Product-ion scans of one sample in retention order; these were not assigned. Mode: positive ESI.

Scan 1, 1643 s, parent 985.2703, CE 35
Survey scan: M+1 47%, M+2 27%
415.952 299
517.261 109
630.988 52
674.720 999
675.357 271
827.447 160
839.101 57
932.646 46

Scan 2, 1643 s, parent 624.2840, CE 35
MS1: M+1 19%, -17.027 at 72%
265.138 999
268.063 600
409.274 766
462.128 381
465.350 564
514.142 404
597.697 899
604.054 722
609.432 261

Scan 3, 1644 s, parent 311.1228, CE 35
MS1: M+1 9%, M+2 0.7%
135.996 51
165.073 171
182.012 999
294.252 82

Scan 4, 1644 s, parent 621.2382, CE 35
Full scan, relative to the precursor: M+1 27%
300.784 548
311.027 215
312.150 999
313.143 369
343.967 131
365.044 201
388.044 117
464.346 61
485.820 108
525.452 84
535.384 56
538.296 112
542.035 117
595.418 171
596.208 89
604.229 57

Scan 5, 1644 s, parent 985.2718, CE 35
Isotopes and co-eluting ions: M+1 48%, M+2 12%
544.098 355
675.271 999
760.588 513

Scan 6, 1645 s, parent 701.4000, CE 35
295.153 131
310.942 156
312.856 548
386.407 269
409.117 597
577.798 321
626.762 301
637.134 133
647.027 179
665.190 999
683.418 251
685.506 526
692.917 120

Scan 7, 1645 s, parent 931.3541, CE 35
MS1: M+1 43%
385.969 999
457.115 423
646.548 397
795.755 363

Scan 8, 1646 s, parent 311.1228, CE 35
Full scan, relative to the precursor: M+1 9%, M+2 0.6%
165.064 184
181.964 999
294.123 93

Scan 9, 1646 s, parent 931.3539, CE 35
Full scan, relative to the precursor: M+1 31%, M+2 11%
336.967 415
540.989 888
598.972 999

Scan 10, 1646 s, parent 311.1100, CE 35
135.969 42
164.965 182
182.038 999
294.119 90

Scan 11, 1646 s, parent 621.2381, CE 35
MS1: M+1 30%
183.013 45
311.329 154
312.269 615
313.198 999
429.450 105
475.385 130
534.430 45
583.304 636
605.432 75
613.665 70

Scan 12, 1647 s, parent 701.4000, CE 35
280.214 237
559.001 950
627.228 541
672.798 451
677.560 311
686.290 999

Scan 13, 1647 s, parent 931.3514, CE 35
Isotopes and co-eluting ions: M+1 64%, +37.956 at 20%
643.497 406
676.712 999
769.596 972

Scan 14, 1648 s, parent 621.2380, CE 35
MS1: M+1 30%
182.048 128
294.359 195
311.251 999
312.170 810
313.252 565
350.356 271
507.607 61
534.000 74
604.803 171

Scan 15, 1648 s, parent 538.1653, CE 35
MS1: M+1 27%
223.917 256
248.907 677
273.068 706
290.059 403
303.923 999
312.176 160
337.988 360
364.394 484
408.032 620
409.416 240
415.142 399
446.289 734
476.862 431

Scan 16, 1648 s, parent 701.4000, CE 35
277.003 155
509.125 130
544.247 999
550.727 207
600.169 546
627.299 78
637.576 227
664.824 343
675.570 462

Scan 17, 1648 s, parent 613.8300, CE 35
276.238 171
302.082 145
303.357 97
311.261 510
312.219 793
366.289 106
373.371 81
415.724 133
420.874 71
445.349 564
451.377 375
496.449 106
511.313 78
528.271 316
542.452 168
564.614 999
596.121 136
597.483 254

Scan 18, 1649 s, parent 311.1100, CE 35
136.005 56
165.034 171
181.974 999
294.203 96

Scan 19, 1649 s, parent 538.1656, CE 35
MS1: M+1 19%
311.207 999
312.129 173
338.035 179
346.162 212
383.207 152
407.077 320
408.282 853
409.342 191
420.918 217
422.932 450
448.771 257
456.656 471
464.341 212
488.224 310
494.412 423
520.321 481
521.455 390
529.157 934

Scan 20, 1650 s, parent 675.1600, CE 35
319.773 108
347.243 72
365.206 631
378.175 47
417.419 140
494.282 175
528.273 124
546.176 999
588.345 128
597.154 93
627.318 71
630.320 102
631.233 92
639.329 70
641.977 170
646.698 224
657.205 245
666.269 69

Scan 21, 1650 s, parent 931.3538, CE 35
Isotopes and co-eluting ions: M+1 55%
733.230 999
915.703 651

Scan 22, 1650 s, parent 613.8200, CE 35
158.895 929
311.375 999
481.056 290
522.013 716
531.554 132
552.983 133
586.154 470
594.964 263

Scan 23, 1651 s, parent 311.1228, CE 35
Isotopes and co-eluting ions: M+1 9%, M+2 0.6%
135.973 53
164.986 168
165.992 127
182.041 999
183.100 768
294.106 76
295.175 103

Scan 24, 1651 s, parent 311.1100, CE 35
165.033 183
181.982 999
294.144 88

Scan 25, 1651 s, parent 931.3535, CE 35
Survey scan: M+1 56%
445.483 170
680.858 734
914.373 999

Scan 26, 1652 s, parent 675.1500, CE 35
365.112 601
417.204 128
493.980 117
528.141 49
546.160 999
584.893 54
588.210 141
590.783 117
596.341 83
602.153 89
614.093 87
631.228 134
638.134 60
639.260 90
646.596 133
647.459 64
649.439 50
657.183 269

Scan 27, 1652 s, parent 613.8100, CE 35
311.318 999
312.271 480
379.329 354
432.107 185
558.970 211
569.066 463
572.881 813
595.389 388
599.125 496

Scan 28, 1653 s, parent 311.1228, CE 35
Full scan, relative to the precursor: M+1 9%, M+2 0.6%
135.991 44
165.012 195
166.079 148
182.013 999
183.011 841
294.176 85
295.212 106

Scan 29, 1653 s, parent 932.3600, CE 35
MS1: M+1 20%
434.788 881
442.446 632
921.634 999

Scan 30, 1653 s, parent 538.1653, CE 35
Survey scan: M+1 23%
249.276 387
271.833 241
311.048 64
312.212 635
320.022 219
324.228 197
338.059 379
408.248 892
439.423 258
449.332 255
453.987 189
510.334 348
520.324 642
527.855 999
529.983 579

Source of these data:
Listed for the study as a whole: food metagenome, blank sample
Acquired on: LTQ-FT (Thermo Fisher Scientific)
This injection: organism: food metagenome; food: Tofu
Project: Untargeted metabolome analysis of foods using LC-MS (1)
